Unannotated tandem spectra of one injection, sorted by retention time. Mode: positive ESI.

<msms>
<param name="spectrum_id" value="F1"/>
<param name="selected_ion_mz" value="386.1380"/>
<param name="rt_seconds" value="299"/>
<productMz>363.1288 362.1464 357.8944 338.8918 336.1240 332.2058 304.1848 287.1412 281.1698 253.1042 252.1003 251.0929 245.1917 243.0244 236.1000 235.0917 235.0096 222.1152 214.0917 210.8485 204.0779 199.0571 187.0030 176.0667 172.9042 165.1324 162.0132 159.0690 158.0637 131.0484 130.0978 123.0656 119.0456 107.0852 107.0492 95.0815</productMz>
<y>0.053 0.041 0.050 0.045 0.039 0.034 0.039 0.049 0.050 0.305 1.000 0.242 0.042 0.034 0.051 0.044 0.036 0.034 0.072 0.040 0.057 0.040 0.056 0.043 0.055 0.061 0.049 0.106 0.103 0.042 0.050 0.040 0.045 0.042 0.166 0.057</y>
</msms>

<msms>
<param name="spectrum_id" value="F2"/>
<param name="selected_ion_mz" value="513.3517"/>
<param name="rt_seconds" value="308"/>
<productMz>513.3549 509.8470 498.3546 497.3466 489.2444 472.1450 466.1660 463.8358 445.8277 444.0645 435.1973 408.1828 404.7882 392.1672 375.1950 352.2201 351.8766 351.2571 340.9754 335.8900 334.1961 324.0974 323.1308 305.9258 279.1606 269.1991 262.9210 240.1041 235.1313 210.0311 179.1031 158.9636 142.9390 139.0729 117.0712 109.1045</productMz>
<y>1.000 0.230 0.410 0.236 0.273 0.255 0.242 0.317 0.410 0.267 0.354 0.224 0.255 0.280 0.280 0.261 0.248 0.248 0.236 0.385 0.292 0.255 0.441 0.335 0.422 0.255 0.311 0.267 0.224 0.304 0.335 0.248 0.267 0.366 0.416 0.379</y>
</msms>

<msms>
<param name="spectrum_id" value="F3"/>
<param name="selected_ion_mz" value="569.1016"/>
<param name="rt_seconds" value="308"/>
<productMz>468.0500 414.0460 409.0529 399.0190 392.1317 392.0234 390.0315 356.9044 350.0246 327.1304 310.1022 291.0674 274.0370 265.0065 264.0969 252.0541 251.0065 249.0540 244.0253 225.0998 208.9941 204.0253 201.0530 200.0689 194.0125 185.0267 183.0415 172.0859 171.0802 166.0173 161.1288 159.9714 150.0198 143.0876 132.9643 131.0464</productMz>
<y>0.230 0.257 0.204 0.234 0.227 0.250 0.293 0.243 0.306 0.197 0.201 0.352 0.211 0.224 0.355 0.194 0.263 0.227 0.365 0.207 0.391 0.201 0.299 0.211 0.214 0.349 0.293 0.280 1.000 0.197 0.217 0.204 0.214 0.368 0.283 0.296</y>
</msms>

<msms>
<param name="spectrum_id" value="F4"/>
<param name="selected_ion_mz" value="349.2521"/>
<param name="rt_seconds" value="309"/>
<productMz>269.1579 267.1720 261.1461 260.1500 245.0793 242.1098 238.9954 229.2393 223.1424 219.0999 213.0619 210.9552 207.1054 203.1046 198.1622 195.1119 191.0717 175.1172 173.1633 173.1282 171.9972 169.0243 161.1303 159.1158 158.0641 148.1219 147.1189 147.0745 146.1171 137.0666 135.1164 135.0516 109.1019 107.0842 100.1122 91.0576</productMz>
<y>0.073 0.081 0.086 0.095 0.077 0.117 0.084 0.084 0.078 0.080 0.095 0.073 0.156 0.140 0.075 0.086 0.073 0.169 0.078 0.171 0.088 0.077 0.082 0.125 0.081 0.104 0.218 0.081 1.000 0.084 0.117 0.080 0.230 0.081 0.560 0.078</y>
</msms>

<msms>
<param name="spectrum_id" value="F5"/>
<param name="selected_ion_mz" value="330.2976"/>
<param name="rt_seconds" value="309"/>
<productMz>313.9987 312.2414 288.8770 288.1097 285.0640 283.2323 279.9727 269.1731 268.2857 267.2887 266.2836 264.9257 263.8772 263.1180 260.9370 236.9630 232.9272 229.0345 228.9080 223.1573 214.9397 207.0252 197.1326 196.8951 196.2004 195.0675 190.1512 176.0401 148.0689 142.9962 139.1082 138.1264 127.1074 110.0691 107.0851 95.0853</productMz>
<y>0.116 0.076 0.063 0.091 0.105 0.074 0.042 0.084 0.059 0.374 1.000 0.097 0.101 0.072 0.108 0.114 0.095 0.093 0.118 0.089 0.091 0.129 0.093 0.082 0.097 0.127 0.116 0.198 0.099 0.089 0.103 0.080 0.093 0.129 0.034 0.036</y>
</msms>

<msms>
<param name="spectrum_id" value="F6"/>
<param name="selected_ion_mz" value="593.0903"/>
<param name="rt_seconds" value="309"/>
<productMz>593.0910 591.0888 574.0899 534.0665 516.1670 511.1738 478.1013 432.0521 431.0432 430.0605 429.0373 411.2527 385.0805 382.2207 369.0831 368.0773 367.1702 367.0741 366.0233 351.0522 350.0724 349.0641 341.0940 340.8470 305.0772 274.0865 267.0972 248.0357 247.0328 239.1123 223.0299 219.0469 216.0762 209.0690 206.0216 205.0210</productMz>
<y>0.063 0.105 0.043 0.029 0.028 0.029 0.025 0.036 0.093 0.034 0.048 0.028 0.029 0.028 0.035 0.214 0.027 1.000 0.027 0.025 0.034 0.044 0.090 0.030 0.027 0.028 0.031 0.031 0.041 0.031 0.040 0.040 0.031 0.029 0.030 0.084</y>
</msms>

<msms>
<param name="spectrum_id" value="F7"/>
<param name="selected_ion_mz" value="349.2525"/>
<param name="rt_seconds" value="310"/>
<productMz>346.9517 330.2717 304.1883 302.0504 287.1480 282.9245 276.1632 273.0727 265.1982 256.1565 255.0556 243.1393 221.0310 218.1615 209.1239 207.1056 201.1234 195.1288 189.0908 188.1506 186.9595 161.1316 159.1169 158.9965 151.1092 147.1165 146.1195 145.1030 136.9200 135.0795 121.0670 113.0942 107.9664 107.0853 107.0482 100.1140</productMz>
<y>0.154 0.166 0.157 0.225 0.175 0.198 0.160 0.163 0.201 0.198 0.151 0.172 0.183 0.175 0.169 0.157 0.266 0.172 0.160 0.166 0.169 0.175 0.148 0.172 0.189 0.163 1.000 0.210 0.151 0.177 0.154 0.172 0.160 0.151 0.169 0.361</y>
</msms>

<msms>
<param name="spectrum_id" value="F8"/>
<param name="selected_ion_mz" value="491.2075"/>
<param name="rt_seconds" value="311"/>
<productMz>491.2063 474.1909 473.2106 456.1677 448.1604 447.1700 445.2300 431.1265 420.1696 414.1789 408.2237 406.1475 391.1472 378.1466 370.7641 364.1541 363.1481 334.1238 325.3927 323.0920 316.1142 297.0994 276.1765 271.0919 264.1316 254.0522 251.1082 248.1348 221.1284 197.0378 196.0984 167.0664 151.0530 150.0981 121.0977 107.9686</productMz>
<y>1.000 0.288 0.382 0.225 0.199 0.252 0.193 0.248 0.196 0.448 0.206 0.461 0.654 0.294 0.203 0.291 0.441 0.333 0.190 0.193 0.199 0.193 0.196 0.190 0.333 0.199 0.196 0.196 0.843 0.265 0.493 0.193 0.229 0.216 0.196 0.229</y>
</msms>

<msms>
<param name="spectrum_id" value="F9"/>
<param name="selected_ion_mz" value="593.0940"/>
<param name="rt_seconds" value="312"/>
<productMz>591.0945 590.3881 589.2764 579.3185 577.4327 573.3224 557.0753 538.0476 534.9913 497.2847 497.0318 491.7968 473.0668 470.3826 443.4444 431.0310 427.8553 423.1753 422.0297 414.0260 412.0320 404.6684 393.9667 369.0791 368.0822 367.0753 365.9548 349.0676 341.0836 303.1614 283.0984 277.0467 247.0398 193.9794 132.0869 107.0481</productMz>
<y>0.163 0.138 0.124 0.124 0.126 0.131 0.110 0.113 0.120 0.129 0.106 0.108 0.099 0.108 0.103 0.122 0.101 0.140 0.129 0.122 0.122 0.126 0.138 0.115 0.292 1.000 0.103 0.099 0.138 0.103 0.115 0.147 0.133 0.115 0.129 0.108</y>
</msms>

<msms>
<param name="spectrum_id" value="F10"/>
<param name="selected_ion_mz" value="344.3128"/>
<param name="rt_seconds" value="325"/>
<productMz>342.1725 330.2248 324.1482 309.0988 307.0274 301.2486 281.2962 280.3000 273.1586 245.1201 239.9258 239.1219 237.8955 235.1714 228.9143 220.0882 219.0560 219.0148 215.0925 209.0952 209.0664 205.0202 202.1606 195.1511 192.9029 187.1501 178.9011 171.1167 170.1934 169.0168 162.0525 143.0844 129.0852 119.0854 110.9712 95.0835</productMz>
<y>0.146 0.230 0.159 0.175 0.149 0.165 0.204 1.000 0.162 0.152 0.178 0.172 0.142 0.146 0.142 0.162 0.155 0.142 0.204 0.172 0.194 0.210 0.123 0.165 0.175 0.142 0.123 0.165 0.249 0.142 0.220 0.139 0.123 0.142 0.165 0.236</y>
</msms>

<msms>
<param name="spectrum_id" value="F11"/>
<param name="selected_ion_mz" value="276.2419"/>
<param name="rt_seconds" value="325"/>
<productMz>276.2419 274.2218 274.1559 261.2202 259.2206 246.1992 234.2244 233.2068 215.1733 205.1540 204.1461 193.1746 192.1455 191.1400 190.1325 188.9676 186.0978 179.1405 178.1271 177.1281 163.1182 163.0902 161.1366 161.1088 158.9311 152.1492 150.1327 150.1063 146.0634 136.1153 109.1004 108.0822 107.0893 99.0774 98.0953 93.0567</productMz>
<y>1.000 0.051 0.038 0.033 0.036 0.032 0.112 0.032 0.035 0.065 0.069 0.033 0.066 0.090 0.265 0.034 0.039 0.031 0.035 0.036 0.043 0.038 0.042 0.031 0.036 0.049 0.033 0.058 0.032 0.035 0.033 0.032 0.035 0.033 0.036 0.035</y>
</msms>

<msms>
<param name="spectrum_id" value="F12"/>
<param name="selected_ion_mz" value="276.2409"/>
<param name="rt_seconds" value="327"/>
<productMz>276.2412 274.2316 259.0278 249.0993 235.1590 234.2266 218.1495 215.0682 212.9458 205.1796 198.1315 195.8327 192.9414 192.1779 191.1428 190.1338 179.1672 179.1432 178.1457 176.1300 176.1009 174.9040 163.9353 160.1251 152.8880 149.1146 147.1164 142.9986 136.9315 123.1141 121.0998 110.0942 107.0810 105.0724 101.9564 99.9889</productMz>
<y>1.000 0.079 0.099 0.088 0.127 0.212 0.103 0.099 0.097 0.086 0.116 0.077 0.114 0.082 0.142 0.388 0.109 0.097 0.120 0.084 0.103 0.077 0.094 0.077 0.133 0.124 0.073 0.097 0.133 0.109 0.105 0.082 0.131 0.120 0.105 0.107</y>
</msms>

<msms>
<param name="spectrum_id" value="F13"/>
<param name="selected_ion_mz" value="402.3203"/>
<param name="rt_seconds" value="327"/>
<productMz>385.1368 350.1952 345.2113 345.1374 342.7125 340.3112 339.3048 338.9319 338.3055 334.8771 321.1486 315.1707 312.1219 310.3089 301.1101 298.9797 294.8816 293.2976 292.2959 287.1546 279.8696 258.8773 257.0234 248.1798 247.1337 231.1840 204.9544 204.9231 191.0635 183.1179 178.8902 135.1303 132.0298 128.0696 115.0539 107.0831</productMz>
<y>0.099 0.096 0.129 0.137 0.090 0.145 0.351 0.077 1.000 0.121 0.227 0.077 0.131 0.249 0.077 0.153 0.079 0.123 0.406 0.074 0.096 0.099 0.115 0.112 0.115 0.181 0.134 0.131 0.145 0.137 0.112 0.148 0.104 0.142 0.137 0.167</y>
</msms>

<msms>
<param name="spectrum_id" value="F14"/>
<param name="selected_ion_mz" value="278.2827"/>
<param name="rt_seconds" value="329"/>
<productMz>278.2858 276.2803 276.2389 271.9589 269.0817 235.2281 234.2224 233.1033 218.9909 218.1994 217.1931 192.1766 192.1405 191.1734 189.0359 164.9379 162.1303 150.1254 150.0492 149.1151 148.1236 148.0859 147.1115 147.0246 145.0477 140.9143 136.0479 134.9383 134.1050 128.1461 119.0821 119.0368 109.0837 105.0711 93.0567 91.0531</productMz>
<y>0.142 0.092 0.300 0.077 0.080 0.102 1.000 0.072 0.069 0.083 0.154 0.117 0.098 0.080 0.083 0.080 0.070 0.121 0.076 0.161 0.108 0.073 0.081 0.073 0.098 0.080 0.076 0.072 0.068 0.089 0.068 0.096 0.075 0.085 0.072 0.081</y>
</msms>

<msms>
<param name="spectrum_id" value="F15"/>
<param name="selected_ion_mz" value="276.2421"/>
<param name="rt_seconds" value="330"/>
<productMz>276.2420 245.0732 235.2215 234.2841 234.2197 234.1834 233.2524 217.1953 217.1651 212.9400 207.1943 206.9451 193.0963 192.1744 190.1678 178.1829 176.1485 175.1235 164.1441 161.1316 152.1408 150.1297 149.1165 147.1183 142.0862 140.9120 136.1184 135.1195 134.1019 133.1012 122.0983 121.1014 119.0853 114.1282 105.0709 95.0892</productMz>
<y>0.260 0.044 0.137 0.057 1.000 0.044 0.043 0.094 0.044 0.047 0.043 0.046 0.044 0.215 0.047 0.047 0.044 0.055 0.065 0.093 0.053 0.086 0.073 0.270 0.050 0.047 0.044 0.043 0.085 0.124 0.060 0.089 0.072 0.047 0.089 0.047</y>
</msms>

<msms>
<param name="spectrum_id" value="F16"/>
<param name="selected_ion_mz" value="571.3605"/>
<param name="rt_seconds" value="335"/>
<productMz>571.3574 568.9744 559.0444 555.3379 550.9988 531.3647 521.3291 513.1729 507.3601 484.9965 481.8678 471.1246 469.0016 455.7104 435.2717 434.2841 429.1194 424.1250 421.0811 408.1704 400.6623 388.8790 363.8709 358.2363 325.1243 291.0693 276.3180 275.0425 235.1650 229.9265 215.0240 191.0659 182.0876 166.0822 158.9584 107.9661</productMz>
<y>1.000 0.105 0.112 0.100 0.096 0.107 0.112 0.098 0.140 0.105 0.100 0.135 0.112 0.163 0.124 0.124 0.133 0.112 0.140 0.168 0.161 0.124 0.119 0.154 0.156 0.110 0.135 0.114 0.103 0.107 0.096 0.114 0.138 0.100 0.103 0.096</y>
</msms>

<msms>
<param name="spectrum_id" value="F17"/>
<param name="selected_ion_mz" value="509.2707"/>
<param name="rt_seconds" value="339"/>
<productMz>509.2718 506.4332 506.3660 477.2139 471.3239 464.8352 439.2382 433.7747 423.2236 405.2250 403.8960 399.1783 380.2025 374.1974 351.2498 330.8864 321.8729 312.1921 308.9549 297.2134 279.1176 274.0173 271.9589 269.0686 266.0736 260.1018 234.1293 221.1106 214.9339 185.0404 183.1825 156.9277 150.0126 149.0586 138.0539 110.1046</productMz>
<y>1.000 0.089 0.070 0.067 0.067 0.067 0.061 0.060 0.120 0.092 0.069 0.063 0.080 0.071 0.067 0.074 0.074 0.089 0.077 0.074 0.067 0.063 0.074 0.095 0.071 0.083 0.074 0.073 0.089 0.063 0.076 0.064 0.066 0.079 0.061 0.061</y>
</msms>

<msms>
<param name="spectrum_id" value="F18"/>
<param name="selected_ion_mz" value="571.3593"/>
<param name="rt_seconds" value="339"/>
<productMz>571.3590 569.3312 553.3752 550.3036 535.2490 528.3511 511.3762 510.3236 457.1949 456.8928 451.1975 414.0016 410.8531 403.1844 402.2698 387.1898 383.2719 374.0242 363.2831 347.4111 347.1515 328.1408 293.0559 291.2021 288.9243 284.2312 275.0493 256.8797 238.9492 236.1823 209.0172 201.0188 199.0962 170.9964 148.9736 144.0882</productMz>
<y>1.000 0.079 0.096 0.076 0.115 0.101 0.077 0.091 0.084 0.077 0.074 0.108 0.072 0.076 0.082 0.077 0.070 0.125 0.091 0.094 0.096 0.082 0.079 0.081 0.107 0.115 0.088 0.112 0.091 0.084 0.070 0.113 0.101 0.091 0.072 0.091</y>
</msms>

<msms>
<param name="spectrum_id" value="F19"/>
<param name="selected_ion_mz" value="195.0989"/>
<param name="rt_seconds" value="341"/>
<productMz>165.0017 156.0836 147.1066 137.0222 122.0333 122.0080 121.1018 121.0285 116.0099 108.9943 107.0892 95.0496 94.0325</productMz>
<y>0.095 0.101 0.147 0.079 0.178 0.039 0.095 1.000 0.085 0.122 0.120 0.195 0.108</y>
</msms>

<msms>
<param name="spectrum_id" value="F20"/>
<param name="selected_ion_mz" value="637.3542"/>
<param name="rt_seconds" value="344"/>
<productMz>637.3606 635.3434 622.8048 621.3752 598.9933 540.8168 514.1212 497.3961 482.8349 482.3889 476.5103 438.1917 431.1842 427.1643 421.2536 366.1096 365.7419 365.1089 353.0802 340.2376 333.0733 314.3058 280.1728 277.1827 276.1863 275.2082 275.0332 262.9260 261.1270 243.9592 228.1350 203.0727 203.0500 179.0634 161.1947 150.1273</productMz>
<y>1.000 0.060 0.075 0.075 0.061 0.073 0.064 0.079 0.060 0.066 0.072 0.079 0.097 0.081 0.063 0.221 0.087 0.909 0.105 0.093 0.066 0.070 0.070 0.075 0.060 0.060 0.063 0.093 0.058 0.061 0.072 0.076 0.067 0.097 0.066 0.070</y>
</msms>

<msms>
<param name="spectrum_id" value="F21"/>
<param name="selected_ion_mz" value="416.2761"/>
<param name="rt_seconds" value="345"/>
<productMz>416.2752 407.8575 399.2619 399.1625 398.2625 371.1892 363.8676 360.2210 359.1754 357.2243 352.2241 341.8950 338.2506 325.2272 323.2634 315.0011 311.3172 310.3152 303.1268 291.1682 264.1100 259.1815 247.1118 234.8996 222.9017 217.8792 214.0420 194.9313 191.0332 188.9183 184.8888 173.0847 167.0173 145.0909 119.0870 107.9767</productMz>
<y>1.000 0.051 0.072 0.061 0.107 0.080 0.070 0.075 0.064 0.067 0.060 0.057 0.078 0.099 0.072 0.061 0.067 0.181 0.098 0.060 0.092 0.082 0.056 0.080 0.066 0.067 0.061 0.058 0.079 0.058 0.066 0.086 0.108 0.092 0.057 0.092</y>
</msms>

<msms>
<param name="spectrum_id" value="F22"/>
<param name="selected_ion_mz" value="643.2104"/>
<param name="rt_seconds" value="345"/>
<productMz>643.2122 641.4390 640.4600 640.3190 599.2705 591.2928 586.8248 576.2234 548.2935 512.2994 509.2697 489.2580 478.8284 471.1512 443.8510 430.9153 399.2102 398.2763 396.9072 394.8758 387.2252 359.2169 349.1829 342.9041 323.0022 311.1697 301.1619 290.2215 240.1197 229.1460 226.9520 210.1438 164.9171 156.1037 137.0899 109.1004</productMz>
<y>1.000 0.091 0.078 0.056 0.069 0.074 0.072 0.055 0.058 0.103 0.069 0.081 0.058 0.117 0.080 0.066 0.085 0.064 0.081 0.059 0.103 0.069 0.092 0.085 0.089 0.056 0.086 0.063 0.064 0.083 0.103 0.099 0.160 0.063 0.111 0.103</y>
</msms>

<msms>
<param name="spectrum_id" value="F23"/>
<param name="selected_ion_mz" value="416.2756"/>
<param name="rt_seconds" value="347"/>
<productMz>416.2738 401.2606 399.2896 398.2561 396.1779 396.0947 369.2553 356.1831 349.1828 344.6678 329.1474 310.3084 303.1857 303.1233 300.1956 299.1999 293.0900 291.0866 290.1265 286.1840 281.2095 263.1890 234.1498 209.0518 201.0442 199.1524 196.9761 196.1279 179.0339 177.0529 175.1093 157.9591 150.0882 144.1025 123.1163 104.9683</productMz>
<y>1.000 0.114 0.080 0.102 0.153 0.100 0.102 0.100 0.105 0.073 0.100 0.168 0.139 0.119 0.102 0.083 0.126 0.102 0.124 0.119 0.107 0.136 0.126 0.109 0.097 0.163 0.134 0.090 0.107 0.095 0.141 0.165 0.102 0.129 0.129 0.078</y>
</msms>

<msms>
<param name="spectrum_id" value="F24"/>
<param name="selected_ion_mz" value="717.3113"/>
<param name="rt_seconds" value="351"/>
<productMz>717.3053 689.4327 639.3615 638.5525 638.3578 637.3564 623.2514 525.1539 446.8034 445.0560 428.0634 427.0558 420.2041 366.1090 365.1709 365.1059 348.1068 347.0931 325.1124 305.0673 301.0203 287.1107 281.1095 273.2598 266.9997 248.1766 220.9272 215.1382 204.0522 203.0554 185.0413 165.0479 149.1330 142.9391 135.1198 121.0975</productMz>
<y>0.049 0.032 0.043 0.044 0.340 0.704 0.032 0.037 0.031 0.130 0.031 0.033 0.034 0.184 0.033 1.000 0.030 0.373 0.044 0.030 0.035 0.035 0.031 0.044 0.030 0.030 0.030 0.030 0.038 0.032 0.158 0.031 0.068 0.037 0.033 0.032</y>
</msms>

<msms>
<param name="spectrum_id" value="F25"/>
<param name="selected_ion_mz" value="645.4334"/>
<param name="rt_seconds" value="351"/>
<productMz>645.4296 643.2114 629.3676 608.1653 597.2552 592.8617 585.2879 584.9365 567.3577 563.3260 546.8963 537.3876 528.8636 498.8748 493.8556 491.7880 487.8371 468.1580 465.1485 460.9987 455.1122 435.8788 419.2012 399.2658 381.1982 356.9009 347.2183 332.1983 306.1628 297.0694 289.9232 288.9109 244.8893 203.0640 164.9237 156.1012</productMz>
<y>1.000 0.182 0.160 0.141 0.130 0.091 0.096 0.099 0.094 0.107 0.130 0.171 0.162 0.096 0.091 0.171 0.154 0.102 0.124 0.110 0.132 0.113 0.146 0.094 0.127 0.138 0.187 0.094 0.187 0.102 0.146 0.165 0.135 0.110 0.154 0.138</y>
</msms>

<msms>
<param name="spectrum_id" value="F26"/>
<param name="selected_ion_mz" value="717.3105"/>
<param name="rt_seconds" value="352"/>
<productMz>708.7843 689.4047 639.3697 638.3598 637.3572 594.8260 578.8445 567.2535 561.3346 557.2493 513.3009 475.1166 445.0469 427.0533 424.9541 418.8958 366.1099 365.1075 351.8993 348.0928 347.0917 343.1585 308.0252 304.9140 271.8507 261.1397 205.0969 203.0584 186.0435 185.0419 158.9662 149.1274 137.1342 135.1218 120.0814 107.0831</productMz>
<y>0.064 0.058 0.071 0.411 1.000 0.071 0.058 0.071 0.067 0.071 0.059 0.064 0.065 0.076 0.089 0.062 0.149 0.631 0.058 0.115 0.284 0.061 0.064 0.062 0.060 0.070 0.097 0.078 0.058 0.102 0.056 0.056 0.070 0.084 0.062 0.060</y>
</msms>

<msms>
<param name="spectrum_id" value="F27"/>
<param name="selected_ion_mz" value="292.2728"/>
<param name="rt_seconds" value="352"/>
<productMz>292.2743 289.1647 276.2556 256.0066 250.2534 248.2520 233.9520 231.1205 226.0685 221.0900 218.9263 203.1038 195.0425 190.1677 189.0688 186.9485 183.0668 180.9537 180.1542 174.0838 166.9351 159.9438 153.0824 151.1116 151.0186 150.9868 146.9258 131.0028 121.1020 112.0911 107.0852 97.0848 94.9864 94.0770</productMz>
<y>1.000 0.095 0.057 0.070 0.097 0.034 0.097 0.147 0.111 0.061 0.142 0.072 0.084 0.111 0.079 0.111 0.109 0.075 0.111 0.054 0.099 0.102 0.084 0.099 0.118 0.041 0.109 0.093 0.086 0.048 0.090 0.109 0.084 0.109</y>
</msms>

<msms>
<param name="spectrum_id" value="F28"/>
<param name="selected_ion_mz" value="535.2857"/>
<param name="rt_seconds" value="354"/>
<productMz>535.2893 533.2925 526.3048 477.2889 469.3266 455.2193 454.2601 453.3317 449.3193 421.3521 421.1724 410.0960 406.2361 402.2308 400.8310 393.4778 382.1904 335.2019 334.0660 321.1670 320.8853 304.8867 304.1574 268.9615 267.9246 262.9217 255.2307 203.0645 193.1602 185.0354 184.0782 183.9649 180.0663 165.1326 158.9650 121.1022</productMz>
<y>1.000 0.050 0.045 0.056 0.051 0.041 0.052 0.064 0.056 0.045 0.045 0.045 0.047 0.041 0.042 0.047 0.046 0.059 0.062 0.059 0.055 0.045 0.055 0.065 0.074 0.048 0.068 0.070 0.062 0.055 0.054 0.055 0.044 0.051 0.058 0.055</y>
</msms>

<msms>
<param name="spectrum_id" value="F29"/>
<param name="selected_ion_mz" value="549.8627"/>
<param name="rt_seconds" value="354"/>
<productMz>531.3103 517.2628 473.2236 450.1296 422.0960 372.0301 351.1760 347.9074 330.9197 323.1460 310.9114 309.9045 308.9088 307.9091 306.9102 305.9133 280.8813 273.0469 237.9663 228.9917 226.9906 224.9780 217.9854 214.9693 211.9702 200.9713 199.1472 184.9581 158.9590 147.0664 140.9879 139.1155 136.0557 127.0337 120.0576 110.0693</productMz>
<y>0.084 0.091 0.104 0.077 0.077 0.084 0.117 0.140 0.082 0.087 0.077 0.138 0.112 1.000 0.092 0.488 0.091 0.138 0.091 0.155 0.234 0.091 0.086 0.084 0.079 0.077 0.092 0.079 0.094 0.264 0.084 0.102 0.112 0.092 0.091 0.114</y>
</msms>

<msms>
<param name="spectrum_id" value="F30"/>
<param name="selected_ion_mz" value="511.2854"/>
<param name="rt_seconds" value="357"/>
<productMz>511.2862 509.3799 508.2845 481.1172 455.2522 408.8668 395.2475 391.1433 389.1974 377.3261 345.2407 329.2485 307.2187 303.2341 289.1882 265.0520 242.9497 223.0889 221.1639 217.1922 217.0896 216.1054 213.1664 191.0496 177.1588 173.1265 171.1135 160.1149 160.0368 159.1167 142.0648 140.1428 122.0608 117.0691 109.0671 104.1139</productMz>
<y>1.000 0.073 0.059 0.069 0.059 0.083 0.055 0.058 0.075 0.080 0.060 0.063 0.055 0.063 0.081 0.064 0.066 0.088 0.067 0.071 0.083 0.083 0.076 0.060 0.060 0.090 0.090 0.066 0.055 0.058 0.079 0.081 0.075 0.067 0.068 0.073</y>
</msms>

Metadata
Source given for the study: Scleractinia
Acquired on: maXis
Preparation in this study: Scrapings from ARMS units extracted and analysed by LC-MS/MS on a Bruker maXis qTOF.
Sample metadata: material: ARMS unit scrapings; method: maXis qTOF LC-MS; setting: coral reef with pH gradient, Papua New Guinea
Title: Papua New Guinea pH gradient ARMS
Keywords: marine, coral, ARMS
